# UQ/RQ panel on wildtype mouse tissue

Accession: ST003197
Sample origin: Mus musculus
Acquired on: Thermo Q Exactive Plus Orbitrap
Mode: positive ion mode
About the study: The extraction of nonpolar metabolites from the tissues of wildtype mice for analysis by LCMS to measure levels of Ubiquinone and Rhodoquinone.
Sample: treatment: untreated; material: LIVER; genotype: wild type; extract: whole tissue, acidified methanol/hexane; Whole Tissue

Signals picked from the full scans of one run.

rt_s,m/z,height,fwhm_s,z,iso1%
282,614.481,1.9e4,17,-,-
282,855.335,1.8e4,3,-,-
282,796.548,3.4e4,7,-,-
282,791.544,3.4e4,6,-,-
282,649.437,3.3e4,9,-,-
282,840.681,2.9e4,7,-,-
282,713.431,2.9e4,4,-,-
282,945.736,2.7e4,14,-,-
282,765.382,2.6e4,3,-,-
282,810.562,2.4e4,7,-,-
282,797.565,2.3e4,10,-,-
282,795.694,2.3e4,5,-,-
282,694.489,2.3e4,4,-,-
282,970.742,2.1e4,7,-,-
282,963.720,2.0e4,8,-,-
282,827.620,2.0e4,4,-,-
282,756.351,1.9e4,2,-,-
282,832.548,1.8e4,3,-,-
282,802.595,1.8e4,9,-,-
283,702.623,2.5e4,6,-,-
283,959.716,2.4e4,4,-,-
283,967.730,2.2e4,6,-,-
283,849.604,2.0e4,6,-,-
283,819.590,3.7e4,7,-,-
283,716.544,2.1e4,22,-,-
283,965.714,2.1e4,10,-,-
283,757.560,1.7e4,6,-,-
284,761.575,3.7e4,3,-,-
284,631.478,3.3e4,18,-,-
284,863.645,3.0e4,9,-,-
284,888.756,2.4e4,18,-,-
284,828.683,2.3e4,7,1,68
284,729.422,2.2e4,11,-,-
284,674.495,2.1e4,33,-,-
284,656.503,1.8e4,60,-,-
285,669.420,3.7e4,10,-,-
285,605.523,3.0e4,5,-,-
285,787.584,2.6e4,6,-,-
285,675.501,2.6e4,49,-,-
285,969.727,2.4e4,6,-,-
285,600.560,2.2e4,5,-,-
285,874.775,2.1e4,10,-,-
285,958.723,1.9e4,5,-,-
285,670.437,1.7e4,14,-,-
285,818.726,1.6e4,6,-,-
286,874.793,1.8e4,5,-,-
286,677.484,1.7e4,2,-,-
287,658.608,3.9e4,6,1,39
287,785.565,3.0e4,3,-,-
287,643.524,2.9e4,2,-,-
287,756.659,2.8e4,4,-,-
287,789.632,2.3e4,3,-,-
287,692.651,2.3e4,15,-,-
287,778.706,2.0e4,3,-,-
287,689.529,1.9e4,6,1,64
287,960.757,1.8e4,5,-,-
287,699.607,1.8e4,7,-,-
287,626.601,1.5e4,9,-,-
287,658.011,1.5e4,2,-,-
287,616.587,3.3e4,9,-,-
287,843.713,3.2e4,17,1,79
287,636.999,2.8e4,4,1,38
287,747.568,2.8e4,8,-,-
287,921.252,2.7e4,2,-,-
287,934.260,2.7e4,2,-,-
287,631.572,2.4e4,9,-,-
287,730.563,2.4e4,14,-,-
287,903.667,2.2e4,7,-,-
287,609.594,2.2e4,10,-,-
287,719.539,1.9e4,9,-,-
287,749.675,1.9e4,6,-,-
287,957.710,1.8e4,10,-,-
287,799.554,1.7e4,2,-,-
287,827.703,1.7e4,6,-,-
287,608.504,1.6e4,4,-,-
287,873.751,1.6e4,6,-,-
287,852.726,1.6e4,18,-,-
288,643.586,2.6e4,2,-,-
288,659.518,2.3e4,8,-,-
288,645.006,2.2e4,2,-,-
288,705.511,2.0e4,7,-,-
288,952.723,1.9e4,7,-,-
288,727.613,1.9e4,7,-,-
288,969.740,1.8e4,7,-,-
288,652.639,1.7e4,5,-,-
288,816.677,1.6e4,7,-,-
288,879.764,1.6e4,15,-,-
288,855.650,3.6e4,7,-,-
288,943.720,3.3e4,27,-,-
288,658.506,3.1e4,15,-,-
288,629.484,3.1e4,4,1,54
288,613.624,2.9e4,4,-,-
288,684.580,2.6e4,5,-,-
288,677.470,2.3e4,7,-,-
288,858.676,2.3e4,8,-,-
288,876.781,2.2e4,13,-,-
288,902.722,2.0e4,7,-,-
288,698.599,1.8e4,9,-,-
288,836.750,1.8e4,5,-,-
288,799.674,1.7e4,4,-,-
288,825.679,1.6e4,7,1,73
288,774.687,1.6e4,4,-,-
289,812.689,3.2e4,6,-,-
289,621.443,3.1e4,9,-,-
289,703.526,2.7e4,4,1,64
289,771.554,2.6e4,19,-,-
289,749.545,2.5e4,4,-,-
289,776.568,1.8e4,5,-,-
289,850.743,1.7e4,7,-,-
289,973.763,1.6e4,4,-,-
289,823.593,1.5e4,4,-,-
289,691.507,1.5e4,9,-,-
290,624.605,3.9e4,10,1,48
290,619.533,2.9e4,5,-,-
290,651.552,2.8e4,6,-,-
290,942.712,2.6e4,6,-,-
290,672.625,2.4e4,5,-,-
290,636.643,2.2e4,4,-,-
290,806.714,2.2e4,9,1,53
290,702.534,2.1e4,10,-,-
290,810.566,1.9e4,4,-,-
290,714.502,1.9e4,9,-,-
290,746.556,1.9e4,16,-,-
290,864.766,1.7e4,10,-,-
290,949.674,3.1e4,16,-,-
290,635.454,2.6e4,6,-,-
290,673.621,1.7e4,4,-,-
290,772.575,1.7e4,8,-,-
290,972.764,1.6e4,9,-,-
291,944.736,2.8e4,6,-,-
291,847.617,1.9e4,17,-,-
291,715.503,1.7e4,11,-,-
291,783.565,3.5e4,7,-,-
291,797.552,2.4e4,5,-,-
291,774.578,2.0e4,12,-,-
291,764.513,1.9e4,8,-,-
292,809.576,2.7e4,12,-,-
292,703.538,1.9e4,9,-,-
292,640.621,1.9e4,4,-,-
292,901.671,1.8e4,4,-,-
292,733.550,1.6e4,23,1,55
292,764.699,1.6e4,12,-,-
292,790.664,1.5e4,2,-,-
293,669.432,3.1e4,7,-,-
293,762.686,2.2e4,6,1,55
293,645.446,3.5e4,14,-,-
293,644.495,2.7e4,6,-,-
293,947.661,1.8e4,3,-,-
294,775.575,2.4e4,17,-,-
294,727.455,2.4e4,15,-,-
294,717.561,1.7e4,8,-,-
295,820.729,2.0e4,15,-,-
295,761.576,1.8e4,6,-,-
295,642.514,1.8e4,18,-,-
295,808.570,2.6e4,15,-,-
295,879.647,2.6e4,4,-,-
295,855.641,2.5e4,7,-,-
295,835.594,2.0e4,8,-,-
295,853.619,1.5e4,4,-,-
295,834.744,1.5e4,9,-,-
296,686.636,2.8e4,4,1,46
296,665.568,2.5e4,4,-,-
296,764.526,2.5e4,3,-,-
296,949.686,2.3e4,4,-,-
296,963.722,2.2e4,12,-,-
296,688.531,2.0e4,6,-,-
296,630.785,1.7e4,36,-,-
296,629.478,3.7e4,44,-,-
296,872.752,2.8e4,7,-,-
296,799.563,2.4e4,6,-,-
296,635.460,2.1e4,14,-,-
296,656.605,2.1e4,4,1,48
296,672.528,2.0e4,25,-,-
296,718.660,1.9e4,5,1,69
296,801.586,1.8e4,9,-,-
297,656.495,1.6e4,5,-,-
298,732.544,1.9e4,7,-,-
298,671.589,1.7e4,10,-,-
298,959.711,1.8e4,10,-,-
298,834.605,1.5e4,5,-,-
299,761.577,1.6e4,3,-,-
299,654.643,2.6e4,6,-,-
299,699.495,2.4e4,10,1,45
299,703.401,2.3e4,8,-,-
299,611.348,1.7e4,7,-,-
299,747.550,1.7e4,14,-,-
299,632.487,1.7e4,7,-,-
300,655.491,3.2e4,100,-,-
300,801.599,2.6e4,18,-,-
300,928.705,2.5e4,12,-,-
300,781.550,2.5e4,17,-,-
300,653.471,2.4e4,29,1,41
300,786.594,2.3e4,13,-,-
300,890.652,2.3e4,8,-,-
300,930.681,2.3e4,9,-,-
300,902.717,2.2e4,11,-,-
300,677.480,2.1e4,15,-,-
300,618.489,1.9e4,7,-,-
300,878.755,1.5e4,15,-,-
301,642.604,3.0e4,4,1,39
